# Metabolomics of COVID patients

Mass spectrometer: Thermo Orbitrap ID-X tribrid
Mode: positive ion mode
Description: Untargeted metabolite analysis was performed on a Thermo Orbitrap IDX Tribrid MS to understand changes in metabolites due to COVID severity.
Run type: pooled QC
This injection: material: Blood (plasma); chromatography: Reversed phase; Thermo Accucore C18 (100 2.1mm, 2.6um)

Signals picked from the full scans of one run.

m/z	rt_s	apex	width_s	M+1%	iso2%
84.961	846	4.7e5	4	-	-
116.988	846	2.2e5	7	-	-
786.600	847	1.8e5	22	-	-
101.009	851	1.7e6	3	-	-
116.948	854	4.9e5	3	-	-
429.373	854	2.3e5	9	26	-
391.275	854	2.2e5	8	-	-
101.096	855	9.1e5	10	-	-
758.569	855	6.9e5	18	47	-
105.040	855	5.0e5	9	-	-
88.953	855	1.6e5	3	-	-
120.102	856	5.1e5	5	-	-
102.009	857	9.7e5	6	-	-
88.991	857	3.9e5	4	-	-
73.014	857	2.2e5	10	-	-
130.965	857	4.9e5	3	-	-
134.035	857	4.4e5	8	13	-
120.102	858	6.4e5	6	-	-
68.982	858	3.1e5	8	-	-
122.097	858	1.7e5	8	-	-
404.789	858	1.5e5	5	-	-
399.765	858	6.8e5	12	-	-
102.128	858	1.6e5	7	-	-
400.267	860	1.6e5	9	-	-
311.147	860	1.9e5	15	-	-
185.115	860	1.6e5	18	-	-
463.741	861	9.0e5	8	-	-
413.279	861	8.3e5	13	37	-
203.059	861	7.3e5	13	10	-
87.956	861	2.6e5	15	-	-
400.758	861	2.1e5	8	-	-
198.940	861	2.0e5	11	-	-
384.273	861	1.7e5	4	-	-
376.222	861	1.6e5	4	-	-
410.762	861	1.6e5	15	-	-
88.991	861	1.2e6	6	-	-
124.976	861	2.5e5	15	-	-
193.084	861	2.3e5	13	-	-
229.038	861	2.1e5	12	-	-
367.217	861	2.0e5	5	-	-
131.002	861	1.9e5	14	-	-
71.952	861	1.9e5	14	-	-
106.964	862	1.6e6	8	-	-
411.770	862	1.1e6	12	52	-
118.964	862	1.1e6	8	-	-
232.928	862	7.9e5	12	-	-
344.875	862	4.3e5	9	-	-
301.141	862	4.1e5	18	-	-
189.044	862	2.9e5	13	-	-
218.911	862	2.8e5	11	-	-
423.770	862	2.0e5	14	74	-
130.906	862	1.9e5	13	-	-
319.195	862	1.7e5	5	-	-
121.017	862	1.7e5	5	-	-
476.749	862	1.7e5	8	-	-
246.944	862	1.4e6	12	-	-
101.096	862	9.5e5	2	9	-
464.243	862	4.7e5	7	-	-
191.023	862	3.6e5	13	-	-
174.991	862	3.4e5	15	-	-
230.966	862	3.0e5	9	-	-
223.094	862	2.4e5	15	-	-
183.063	862	1.6e5	14	-	-
219.054	862	1.6e5	12	-	-
279.121	862	1.5e5	10	-	-
269.136	862	1.5e5	16	-	-
130.965	863	1.0e6	8	-	-
237.110	863	4.0e5	15	-	-
477.757	863	2.7e5	9	-	-
171.033	863	2.4e5	13	-	-
371.265	863	2.0e5	8	-	-
201.044	863	1.6e5	5	-	-
118.955	864	3.0e5	16	-	-
363.112	864	2.3e5	12	26	-
169.086	864	2.2e5	10	-	-
383.230	864	2.0e5	8	-	-
253.141	864	1.9e5	12	-	-
123.983	864	1.9e5	20	-	-
323.147	864	1.8e5	11	-	-
132.077	864	1.6e5	15	-	-
297.131	864	1.5e5	15	-	-
273.065	864	1.5e5	9	-	-
118.964	864	1.4e6	11	-	-
104.948	864	1.1e6	9	-	-
162.991	864	6.3e5	16	-	-
177.007	864	3.8e5	15	-	-
74.974	864	2.9e5	15	-	-
235.049	864	2.6e5	13	-	-
189.007	864	2.4e5	12	-	-
243.054	864	1.8e5	12	-	-
187.028	864	1.6e5	10	-	-
464.744	864	1.6e5	8	-	-
264.917	864	1.5e5	13	-	-
157.017	864	1.5e5	8	-	-
412.778	865	1.7e6	13	-	-
125.986	865	2.7e5	14	-	-
253.105	865	2.3e5	12	-	-
255.054	865	1.5e5	12	-	-
118.944	865	7.2e5	17	-	-
90.949	865	3.8e5	16	-	-
245.033	865	2.4e5	13	-	-
217.075	865	2.1e5	11	-	-
325.162	865	2.1e5	15	-	-
153.005	865	1.9e5	16	-	-
132.943	865	1.9e5	13	-	-
197.078	865	1.7e5	8	-	-
341.157	865	1.7e5	11	-	-
170.978	865	1.7e5	17	-	-
188.918	866	3.8e5	13	-	-
267.120	866	2.4e5	15	-	-
211.094	866	2.3e5	15	-	-
251.125	866	2.0e5	10	-	-
285.131	866	1.8e5	13	-	-
283.115	866	1.8e5	13	-	-
122.975	867	1.2e6	18	-	-
108.959	867	8.3e5	18	-	-
152.969	867	8.3e5	22	-	-
89.961	867	7.1e5	21	-	-
92.950	867	3.3e5	13	-	-
143.959	867	2.9e5	15	-	-
181.084	867	2.7e5	15	-	-
299.080	867	1.7e5	13	-	-
381.188	867	1.6e5	11	-	-
106.964	867	2.1e6	13	-	-
88.991	867	1.3e6	9	-	-
205.988	867	6.0e5	17	-	-
118.990	867	5.0e5	15	-	-
106.944	867	4.6e5	16	-	-
295.152	867	2.0e5	12	-	-
425.785	867	1.6e5	9	-	-
168.980	868	1.1e6	18	-	-
138.952	868	3.6e5	18	-	-
232.890	868	2.8e5	13	-	-
173.078	868	2.5e5	16	-	-
121.987	868	4.4e5	19	-	-
164.929	868	3.0e5	18	-	-
91.957	868	2.7e5	20	-	-
230.890	868	1.9e5	9	-	-
107.972	868	1.8e5	16	-	-
124.973	868	1.5e5	11	-	-
130.965	869	9.8e5	5	-	-
229.893	869	5.8e5	6	-	-
291.021	869	1.7e5	9	-	-
129.030	869	9.1e5	2	-	-
154.965	869	3.4e5	22	-	-
75.044	869	2.4e5	25	-	-
184.885	869	2.1e5	9	-	-
250.471	869	1.9e5	6	-	-
275.490	870	9.7e5	4	-	-
123.003	870	7.5e5	2	-	-
266.484	870	5.4e5	5	17	-
216.911	870	5.2e5	7	-	-
258.995	870	5.0e5	8	-	-
284.495	870	3.1e5	6	-	-
268.482	870	2.7e5	5	-	-
261.919	870	2.0e5	9	-	-
103.978	870	1.5e5	15	-	-
132.903	871	1.3e6	18	-	-
202.932	871	4.2e5	10	-	-
267.647	871	2.7e5	6	-	-
234.958	871	2.0e5	4	-	-
144.992	871	9.7e5	15	-	-
109.024	871	5.1e5	2	-	-
259.477	871	4.4e5	4	-	-
113.977	871	1.9e5	15	-	-
206.956	872	8.3e5	4	-	-
461.988	872	7.9e5	9	13	-
214.929	872	5.2e5	8	-	-
238.982	872	5.2e5	4	-	-
448.009	872	2.9e5	6	-	-
252.961	872	2.4e5	4	-	-
389.967	872	2.2e5	8	-	-
479.999	872	1.8e5	10	-	-
160.982	872	1.8e5	15	-	-
238.946	872	1.6e5	4	-	-
210.951	872	1.5e5	5	-	-
180.902	872	1.9e6	7	-	-
194.936	872	1.8e6	5	-	-
403.983	872	7.1e5	7	10	-
192.940	872	6.1e5	5	-	-
178.902	872	5.8e5	6	-	-
220.935	872	4.9e5	5	-	-
179.903	873	1.6e6	6	-	-
159.982	873	1.4e6	14	-	-
107.028	873	7.9e5	3	-	-
127.956	873	7.0e5	14	-	-
224.966	873	6.8e5	5	-	-
115.015	873	6.3e5	7	-	-
212.946	873	5.4e5	5	-	-
131.082	873	3.7e5	9	-	-
128.964	873	2.8e5	5	-	-
198.967	873	1.8e5	5	-	-
332.030	873	1.5e5	11	-	-
121.044	874	6.5e5	6	-	-
99.935	874	5.8e5	8	-	-
130.050	874	2.5e5	18	-	-
292.879	874	2.2e5	4	-	-
85.956	874	1.8e5	8	-	-
221.051	874	1.5e5	5	-	-
109.024	874	1.9e6	6	-	-
